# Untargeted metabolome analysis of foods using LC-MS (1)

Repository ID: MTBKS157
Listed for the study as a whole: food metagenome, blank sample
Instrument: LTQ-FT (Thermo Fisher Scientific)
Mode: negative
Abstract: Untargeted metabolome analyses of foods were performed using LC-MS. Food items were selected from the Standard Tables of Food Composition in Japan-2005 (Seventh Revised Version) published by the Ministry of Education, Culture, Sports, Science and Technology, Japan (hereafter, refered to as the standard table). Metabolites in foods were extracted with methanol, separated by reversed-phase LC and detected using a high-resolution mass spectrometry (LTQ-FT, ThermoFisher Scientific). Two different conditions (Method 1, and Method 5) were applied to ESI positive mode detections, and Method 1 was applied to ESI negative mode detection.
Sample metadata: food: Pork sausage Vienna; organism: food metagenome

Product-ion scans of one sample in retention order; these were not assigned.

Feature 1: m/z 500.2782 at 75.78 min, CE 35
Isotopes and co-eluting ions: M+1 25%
214.2095[43]
259.2535[98]
267.0930[37]
303.2636[961]
304.2953[1000]
411.2415[21]
455.0268[55]
464.2753[33]
469.7426[28]
483.0714[26]

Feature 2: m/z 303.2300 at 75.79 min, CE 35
205.1750[188]
231.1776[33]
259.2093[1000]
260.2115[22]
267.2822[40]
285.2472[742]

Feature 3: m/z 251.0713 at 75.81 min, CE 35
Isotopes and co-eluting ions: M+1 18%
136.9389[87]
148.9681[103]
160.8602[448]
165.1322[94]
167.1760[201]
174.9462[93]
179.1253[239]
193.0513[187]
207.1453[1000]
208.1465[556]
214.8695[865]
215.9804[106]
221.0206[99]
222.1355[390]
223.1331[800]
233.2694[481]
234.8612[104]
236.0179[233]

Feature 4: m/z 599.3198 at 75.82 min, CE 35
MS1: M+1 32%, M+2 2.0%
241.1122[267]
283.3194[1000]
315.0608[201]
419.3786[458]
527.3179[27]
554.4584[63]
555.2745[41]
580.6133[69]
581.4490[29]

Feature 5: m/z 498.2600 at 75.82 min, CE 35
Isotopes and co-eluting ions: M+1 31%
196.0801[39]
257.2159[306]
257.8596[21]
301.2749[1000]
454.5066[29]
460.2858[153]
462.1169[271]
470.4391[27]
480.5092[36]
481.2661[36]
483.2202[37]
484.1598[23]

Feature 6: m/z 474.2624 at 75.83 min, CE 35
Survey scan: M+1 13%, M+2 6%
277.3238[1000]
455.8927[38]
459.5190[26]

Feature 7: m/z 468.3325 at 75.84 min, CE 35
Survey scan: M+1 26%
201.7872[76]
240.2063[80]
246.0507[71]
271.2634[249]
279.2324[436]
400.3951[117]
410.2851[84]
411.4738[128]
422.0986[79]
430.0298[99]
432.2766[1000]
433.4378[478]
439.2320[154]
441.5407[100]
450.1663[740]
451.2987[471]
453.1391[95]
454.3221[249]

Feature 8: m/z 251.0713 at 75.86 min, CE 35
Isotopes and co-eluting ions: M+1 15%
148.9570[47]
151.0021[58]
183.1876[159]
191.1046[76]
195.1279[61]
204.9240[54]
207.1272[1000]
208.1147[295]
209.1320[454]
214.9366[867]
215.9652[52]
222.0781[324]
223.1901[911]
224.0344[143]
232.2256[79]
233.1189[155]
233.9808[47]
237.0800[53]

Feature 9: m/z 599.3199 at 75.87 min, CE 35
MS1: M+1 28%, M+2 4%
223.0293[34]
241.0802[285]
283.2797[1000]
315.1135[284]
419.3588[324]
458.4525[36]
553.1795[21]
554.4797[33]
568.4222[36]
580.8472[39]

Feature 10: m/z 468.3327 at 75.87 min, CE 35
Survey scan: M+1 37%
199.9945[119]
257.0460[133]
271.2174[354]
272.0143[130]
279.2791[870]
334.7170[151]
377.1841[98]
384.0188[135]
397.2130[244]
400.3998[128]
422.0471[156]
424.2623[187]
425.2886[147]
432.2362[1000]
433.2688[424]
450.1899[915]
451.3957[383]
453.8667[187]

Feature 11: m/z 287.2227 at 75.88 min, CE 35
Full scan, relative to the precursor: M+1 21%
98.8671[34]
126.9735[107]
129.0101[52]
141.0690[109]
169.0809[123]
171.1062[87]
211.1799[42]
223.2582[42]
225.1696[75]
241.2545[195]
249.2161[81]
251.2819[158]
267.2941[215]
269.2448[1000]

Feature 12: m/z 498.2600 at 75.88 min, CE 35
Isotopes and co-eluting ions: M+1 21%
150.8967[32]
196.0696[33]
203.2145[56]
214.1735[53]
257.2868[299]
287.2485[32]
301.2512[1000]
435.4640[42]
436.4099[33]
444.1865[51]
454.0104[32]
460.0363[61]
462.2498[433]
479.7683[58]
480.5309[63]
481.4242[63]
483.3071[58]
484.3112[85]

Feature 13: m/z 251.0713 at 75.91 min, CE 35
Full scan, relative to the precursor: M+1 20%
92.9606[24]
134.9963[110]
149.0158[51]
160.9764[47]
174.1921[35]
178.0598[57]
180.1206[32]
184.9303[82]
193.1326[88]
205.8685[105]
207.1908[1000]
209.1163[223]
214.7740[427]
223.2444[296]
233.1905[206]
236.1734[52]

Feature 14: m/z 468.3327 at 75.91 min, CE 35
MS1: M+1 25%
195.9800[99]
217.8809[100]
225.1200[79]
257.8736[123]
271.2604[708]
324.9547[143]
365.0581[64]
377.2141[101]
411.1515[65]
413.8740[87]
422.1056[312]
424.1001[160]
425.2165[273]
432.2805[958]
433.2946[204]
450.1660[1000]
451.3087[202]
454.0503[333]

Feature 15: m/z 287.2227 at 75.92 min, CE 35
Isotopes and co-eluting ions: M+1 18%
127.0606[100]
129.0581[34]
141.0639[106]
169.1892[99]
171.1239[59]
223.1683[47]
241.2493[175]
243.1257[26]
249.2838[75]
269.2070[1000]

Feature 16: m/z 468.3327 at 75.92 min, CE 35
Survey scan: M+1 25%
218.0599[80]
269.0306[126]
273.0735[61]
280.3202[191]
343.1000[51]
377.3629[68]
379.9986[75]
384.9542[68]
395.1833[75]
407.1955[110]
423.3565[112]
425.4010[89]
426.9470[55]
433.5280[490]
434.3030[1000]
441.4497[88]
451.2376[378]
454.3279[139]

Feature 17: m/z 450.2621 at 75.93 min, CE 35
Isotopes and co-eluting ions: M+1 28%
214.0859[21]
253.1918[1000]
414.2485[99]
432.1140[25]

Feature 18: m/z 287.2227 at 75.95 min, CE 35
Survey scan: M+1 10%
98.9704[27]
126.9857[99]
128.9976[59]
140.9882[150]
143.0896[32]
169.1174[126]
171.1124[70]
211.1252[30]
223.2839[61]
225.0878[46]
232.9913[43]
241.2250[240]
243.1160[52]
249.1469[90]
251.2458[205]
252.0314[31]
267.2458[186]
269.2165[1000]

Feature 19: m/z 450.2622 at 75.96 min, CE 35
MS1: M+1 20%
253.1953[1000]
412.2555[21]
414.2095[94]

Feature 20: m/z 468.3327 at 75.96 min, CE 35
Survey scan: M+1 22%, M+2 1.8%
217.9187[84]
272.7177[46]
310.3025[86]
375.2852[67]
381.2674[95]
392.3142[40]
396.9707[39]
399.3553[39]
423.2756[169]
424.8526[162]
432.2464[109]
433.1393[395]
434.2419[1000]
441.9648[44]
451.2639[232]
452.1141[159]
454.2310[59]
455.0227[96]

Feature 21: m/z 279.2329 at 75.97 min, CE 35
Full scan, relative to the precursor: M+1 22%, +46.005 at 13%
194.9982[33]
211.0006[31]
221.0612[39]
223.1638[24]
224.1061[25]
233.2212[22]
235.0393[136]
235.9924[72]
236.8156[49]
241.0476[26]
242.0337[29]
243.7705[492]
247.0252[30]
251.1975[172]
261.3018[1000]
262.0916[125]
264.0360[72]
265.0412[27]

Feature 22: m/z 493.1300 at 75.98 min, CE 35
348.3236[22]
446.7328[53]
449.1504[38]
454.2644[360]
455.3604[629]
456.2677[732]
457.2003[1000]
458.2114[52]
475.0390[96]
478.3737[59]

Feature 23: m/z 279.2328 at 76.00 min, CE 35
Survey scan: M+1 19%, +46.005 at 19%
182.8988[29]
208.1703[23]
223.1190[21]
233.1752[21]
235.1538[79]
235.9695[83]
242.9721[113]
243.9489[412]
251.1276[134]
252.2320[21]
259.1523[94]
261.2620[1000]
262.0052[221]
264.1686[81]

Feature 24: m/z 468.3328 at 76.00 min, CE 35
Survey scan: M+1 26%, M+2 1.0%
199.9645[44]
208.1494[68]
279.9194[86]
329.3237[64]
359.3699[59]
383.3702[77]
414.7505[58]
423.1920[186]
425.3042[67]
430.3729[104]
431.3015[92]
432.7489[68]
433.4189[242]
434.3010[1000]
441.4006[67]
451.3028[257]
454.2704[126]
455.2704[133]

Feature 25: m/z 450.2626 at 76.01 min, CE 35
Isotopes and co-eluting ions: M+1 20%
214.0546[20]
253.2097[1000]
414.1725[81]

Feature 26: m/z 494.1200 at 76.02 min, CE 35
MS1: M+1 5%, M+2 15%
346.2780[23]
447.4734[25]
448.1672[32]
455.3902[184]
456.2180[1000]
457.2368[344]
458.2957[584]
459.3438[37]
475.3614[20]
476.1081[22]
479.1601[23]

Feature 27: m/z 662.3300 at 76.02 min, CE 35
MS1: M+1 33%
268.1298[21]
303.3239[105]
434.4842[25]
439.2889[23]
500.2831[1000]
542.1746[43]
572.4810[46]
626.3456[27]

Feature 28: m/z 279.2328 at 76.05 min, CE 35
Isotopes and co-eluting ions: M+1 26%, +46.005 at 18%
96.8582[34]
110.0451[24]
183.2111[73]
194.9967[25]
231.2535[26]
232.7996[24]
235.0272[194]
235.9676[237]
237.1438[39]
241.9893[85]
243.2925[66]
243.9989[796]
251.2272[763]
261.2655[1000]
261.9350[478]
262.9490[32]
264.0599[84]
273.0951[29]

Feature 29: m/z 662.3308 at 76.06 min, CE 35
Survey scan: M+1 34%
303.2755[124]
500.3433[1000]
542.4641[52]
572.4456[122]
626.3994[33]

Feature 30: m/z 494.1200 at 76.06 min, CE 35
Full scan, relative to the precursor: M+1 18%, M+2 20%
431.5205[24]
450.2224[45]
455.2584[120]
456.2132[1000]
457.3764[297]
458.2000[788]
475.4408[24]
476.3569[86]
477.2919[24]
478.9233[34]
480.2218[22]

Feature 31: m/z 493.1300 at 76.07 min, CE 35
446.2735[21]
447.1753[22]
454.2413[546]
455.4008[485]
456.2448[1000]
457.2004[630]
458.1809[65]
475.2525[33]
478.1795[23]

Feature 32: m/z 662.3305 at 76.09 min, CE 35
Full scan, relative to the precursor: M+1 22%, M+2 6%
267.9745[23]
303.3437[82]
454.5188[21]
500.4139[1000]
616.2082[26]
617.3233[29]

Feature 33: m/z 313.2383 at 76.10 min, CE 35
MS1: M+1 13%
183.1806[211]
185.1559[232]
195.0204[87]
197.2375[26]
213.2289[39]
215.1914[155]
235.1264[27]
253.2113[40]
269.1956[117]
277.1874[253]
285.2287[21]
293.1982[82]
295.3179[1000]
297.0063[43]
298.0133[29]

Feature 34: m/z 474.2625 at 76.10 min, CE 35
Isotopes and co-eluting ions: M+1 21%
277.2372[1000]
430.4016[29]
456.1088[21]

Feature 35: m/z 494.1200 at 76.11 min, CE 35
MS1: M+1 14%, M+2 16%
328.0966[26]
455.2156[214]
456.2362[1000]
457.2540[412]
458.3029[717]
475.2281[26]

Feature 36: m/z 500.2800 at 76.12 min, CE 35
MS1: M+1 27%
303.3423[1000]
446.2792[27]
454.2675[59]
456.4801[21]
462.2283[144]
464.2362[95]
482.4015[75]
485.2644[41]
486.1487[32]

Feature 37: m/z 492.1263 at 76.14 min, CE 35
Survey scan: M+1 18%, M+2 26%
454.2189[429]
455.2589[255]
456.3045[1000]
457.3263[24]

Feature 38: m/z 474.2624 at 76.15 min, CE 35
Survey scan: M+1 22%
277.3360[1000]
436.3869[21]
437.9521[32]
460.1749[22]

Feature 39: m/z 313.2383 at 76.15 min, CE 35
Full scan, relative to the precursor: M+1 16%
129.0877[27]
183.1241[335]
185.1791[198]
195.0272[58]
197.2053[32]
213.0794[43]
215.1638[234]
251.2018[21]
253.1882[27]
267.3235[44]
277.3012[256]
283.3374[23]
295.3054[1000]
297.1931[23]
298.0840[28]

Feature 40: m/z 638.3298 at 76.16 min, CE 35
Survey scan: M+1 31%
476.3983[1000]
594.3194[24]
602.4293[27]
620.1474[45]

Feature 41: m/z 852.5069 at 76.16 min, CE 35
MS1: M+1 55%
701.5215[30]
713.4185[44]
781.3767[68]
793.3706[1000]
795.6855[28]

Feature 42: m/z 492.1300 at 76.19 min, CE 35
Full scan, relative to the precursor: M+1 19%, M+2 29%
454.2096[507]
455.3247[253]
456.2246[1000]
457.1949[26]

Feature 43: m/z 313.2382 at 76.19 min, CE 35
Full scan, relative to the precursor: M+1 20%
129.0587[28]
183.0932[313]
185.1037[157]
195.0958[119]
213.2270[29]
215.1947[175]
269.1460[36]
277.2417[271]
293.2419[79]
295.2380[1000]

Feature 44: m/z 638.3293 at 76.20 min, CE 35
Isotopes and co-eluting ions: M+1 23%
476.3290[1000]
518.3786[37]
548.2521[40]
578.3199[26]
592.0635[22]
601.8176[24]
620.3784[23]

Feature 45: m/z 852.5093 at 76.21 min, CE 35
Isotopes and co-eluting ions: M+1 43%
524.0506[38]
553.5225[23]
640.6236[29]
662.5358[28]
669.6118[35]
701.5453[59]
716.6371[26]
781.5693[86]
792.6979[371]
793.4902[1000]
806.0284[33]

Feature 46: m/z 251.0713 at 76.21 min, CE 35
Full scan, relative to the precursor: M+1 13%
139.8254[50]
157.1162[94]
162.9831[72]
173.1203[158]
181.0451[82]
194.1306[130]
207.2154[187]
215.0697[166]
215.8979[151]
216.9086[361]
221.0553[49]
222.0291[113]
223.0641[277]
224.0284[1000]
233.2650[225]
234.1033[109]
236.0707[332]
236.9853[93]

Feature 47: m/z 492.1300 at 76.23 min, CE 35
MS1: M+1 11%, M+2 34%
454.2276[490]
455.3155[299]
456.2368[1000]
457.2076[24]

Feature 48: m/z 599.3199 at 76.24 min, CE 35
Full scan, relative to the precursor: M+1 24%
223.0900[28]
241.1165[283]
283.3224[1000]
284.3250[21]
315.0005[351]
333.0391[22]
414.2700[26]
419.4145[304]
437.4633[30]
443.1520[28]
458.1923[110]
510.3159[31]
553.1496[73]
554.3337[64]
581.5443[65]

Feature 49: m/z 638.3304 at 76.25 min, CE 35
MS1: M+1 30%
279.2876[132]
476.4288[1000]
548.2307[39]
624.4227[26]

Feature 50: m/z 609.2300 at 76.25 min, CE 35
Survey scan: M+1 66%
521.3429[54]
565.3332[1000]

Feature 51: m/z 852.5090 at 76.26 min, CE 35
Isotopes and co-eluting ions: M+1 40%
665.4930[30]
701.4211[39]
781.5640[61]
792.5518[272]
793.4849[1000]
806.1379[25]
809.6474[35]
816.2305[31]

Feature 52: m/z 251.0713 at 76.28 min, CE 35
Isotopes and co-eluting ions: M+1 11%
96.9145[59]
120.9721[68]
134.8969[63]
138.8585[57]
149.1387[126]
158.1535[66]
170.8014[97]
195.1371[207]
207.1103[873]
208.2574[224]
209.1625[282]
210.1074[52]
214.9679[1000]
222.0560[239]
223.1959[654]
224.0307[232]
233.1673[344]
242.1347[47]

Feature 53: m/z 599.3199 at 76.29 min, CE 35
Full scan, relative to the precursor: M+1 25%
222.8835[132]
241.0778[430]
315.0986[1000]
333.0645[48]
409.2004[78]
419.3057[649]
458.2659[183]
498.4830[37]
512.2938[41]
514.2285[80]
530.9301[62]
544.3560[61]
554.3420[85]
560.0056[63]
563.1927[135]
568.9568[65]
581.3058[100]
584.4254[63]

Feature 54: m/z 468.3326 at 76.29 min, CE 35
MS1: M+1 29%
256.9389[71]
257.9849[103]
279.2239[343]
313.3445[65]
377.7848[113]
383.7522[140]
404.1341[151]
422.1634[283]
424.2574[167]
425.3936[89]
430.1270[123]
432.1722[1000]
433.1248[442]
441.1461[76]
450.3266[640]
451.4090[297]
453.1904[184]
454.2436[166]

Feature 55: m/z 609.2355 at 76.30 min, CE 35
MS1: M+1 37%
521.3400[55]
565.3134[1000]
591.2645[31]

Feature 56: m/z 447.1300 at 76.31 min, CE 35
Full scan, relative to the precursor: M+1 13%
148.9760[923]
179.0581[128]
305.0736[187]
347.1609[815]
359.3797[235]
367.4196[96]
373.2599[166]
389.2939[171]
400.4109[292]
408.3476[99]
410.1613[159]
411.4875[330]
417.2687[1000]
418.2881[145]
419.3008[110]
428.7598[373]
429.4608[145]
432.1905[656]

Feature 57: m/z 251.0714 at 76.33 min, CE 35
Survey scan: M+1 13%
104.9122[93]
105.9147[48]
127.0629[111]
163.0263[49]
195.1808[130]
197.0734[54]
206.1082[208]
207.1182[1000]
208.1095[433]
209.1849[161]
212.7538[66]
214.9246[463]
221.9932[321]
223.1447[882]
224.2216[96]
232.2460[47]
233.1724[72]
236.1894[278]

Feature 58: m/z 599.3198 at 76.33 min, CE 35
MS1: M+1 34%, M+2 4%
240.9445[1000]
284.2692[27]
315.1987[940]
419.3661[707]
420.2911[47]
446.4257[27]
458.2357[190]
481.3375[39]
489.5352[27]
539.1028[138]
553.0581[189]
554.3491[106]
555.2457[27]
561.0711[42]
570.0189[25]
580.4536[66]
581.4649[47]
582.2205[45]

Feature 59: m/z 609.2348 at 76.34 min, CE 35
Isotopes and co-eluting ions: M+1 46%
521.3803[30]
563.3647[25]
565.2874[1000]

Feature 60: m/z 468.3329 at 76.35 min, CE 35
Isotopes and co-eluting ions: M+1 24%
201.0065[135]
201.9042[62]
257.1050[99]
272.0108[88]
279.1332[268]
286.1903[75]
397.3294[162]
404.4393[72]
408.3911[65]
411.1752[64]
423.3001[61]
430.2146[276]
432.2277[689]
433.2930[250]
450.4023[1000]
451.4949[256]
453.3697[76]
454.2005[63]

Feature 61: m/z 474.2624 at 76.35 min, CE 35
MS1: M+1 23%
251.1779[32]
279.3127[1000]
440.2192[29]
457.9591[22]
461.2938[20]

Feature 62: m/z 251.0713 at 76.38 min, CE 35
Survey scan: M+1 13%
147.1054[49]
150.8332[52]
153.0199[59]
165.0014[54]
169.9889[93]
191.1158[154]
193.1368[68]
195.1744[129]
205.9535[55]
207.2497[417]
208.0649[297]
209.1300[221]
214.9036[428]
222.1035[246]
223.0917[1000]
223.9106[127]
233.0758[179]
236.1369[49]

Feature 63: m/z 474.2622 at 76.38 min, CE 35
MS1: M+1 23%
279.2986[1000]
432.0989[22]
440.2259[46]

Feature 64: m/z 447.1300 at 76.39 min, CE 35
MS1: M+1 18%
148.9397[339]
158.8891[354]
179.0419[161]
267.1500[153]
347.1078[681]
389.2333[121]
401.2059[222]
402.2884[127]
409.2315[116]
411.1871[128]
411.8963[95]
414.8268[97]
417.2815[1000]
418.3407[363]
419.3416[130]
431.2094[212]
432.2912[987]
433.3985[117]

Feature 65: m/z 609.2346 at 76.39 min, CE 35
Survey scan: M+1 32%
521.4980[83]
522.3746[25]
547.4010[27]
565.2674[1000]
566.2927[713]
574.2007[40]
591.5956[49]

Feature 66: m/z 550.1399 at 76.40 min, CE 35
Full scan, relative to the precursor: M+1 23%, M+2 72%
201.8009[192]
219.8472[508]
295.1352[39]
402.3801[39]
451.1054[43]
454.2785[1000]
460.0937[52]
490.3318[168]
505.4964[65]
512.1171[76]
514.1198[681]
516.3986[33]
517.5709[68]
521.3289[86]
532.4147[51]
533.2854[60]
534.3334[63]
536.3001[72]

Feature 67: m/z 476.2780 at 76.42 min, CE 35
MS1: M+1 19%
279.2195[1000]
440.1404[36]

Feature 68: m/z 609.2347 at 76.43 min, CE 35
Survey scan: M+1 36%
521.3505[125]
522.5394[30]
565.3171[1000]
566.3583[571]
574.1492[36]
591.2854[27]

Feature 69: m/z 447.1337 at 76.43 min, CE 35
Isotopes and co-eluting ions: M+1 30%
148.8799[500]
158.9192[260]
225.0023[146]
267.1590[72]
338.2944[77]
347.2390[740]
348.1349[128]
367.3365[134]
383.4731[140]
411.2346[198]
417.2503[1000]
418.2581[98]
419.2120[64]
428.3866[147]
429.2214[213]
430.1673[87]
431.1979[254]
432.2895[625]

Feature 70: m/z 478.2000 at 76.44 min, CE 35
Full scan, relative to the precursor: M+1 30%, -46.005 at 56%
241.1195[35]
253.1830[148]
279.2493[208]
280.3224[694]
281.2179[125]
285.1818[330]
390.0491[49]
406.2473[102]
416.3131[41]
432.3174[64]
433.7029[52]
434.4112[239]
440.2241[42]
442.1238[128]
446.1736[64]
450.1447[248]
460.3236[1000]
463.3150[46]

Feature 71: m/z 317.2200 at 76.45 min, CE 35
299.2528[1000]
301.2403[39]

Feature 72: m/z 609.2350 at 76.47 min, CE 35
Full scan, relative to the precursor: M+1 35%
521.3611[147]
522.3195[58]
565.3164[1000]
566.3812[712]
591.3284[48]
592.2458[25]

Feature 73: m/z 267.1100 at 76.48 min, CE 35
224.1867[29]
239.0882[52]
249.2143[33]
252.0797[1000]

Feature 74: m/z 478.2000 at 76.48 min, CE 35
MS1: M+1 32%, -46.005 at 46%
179.9911[59]
224.2736[23]
239.2932[45]
253.2692[173]
279.2372[145]
280.2780[530]
285.1653[262]
390.2683[57]
406.3155[59]
414.2967[20]
416.4829[35]
432.3545[88]
434.3787[288]
442.1461[70]
446.2578[23]
450.3843[255]
460.2560[1000]
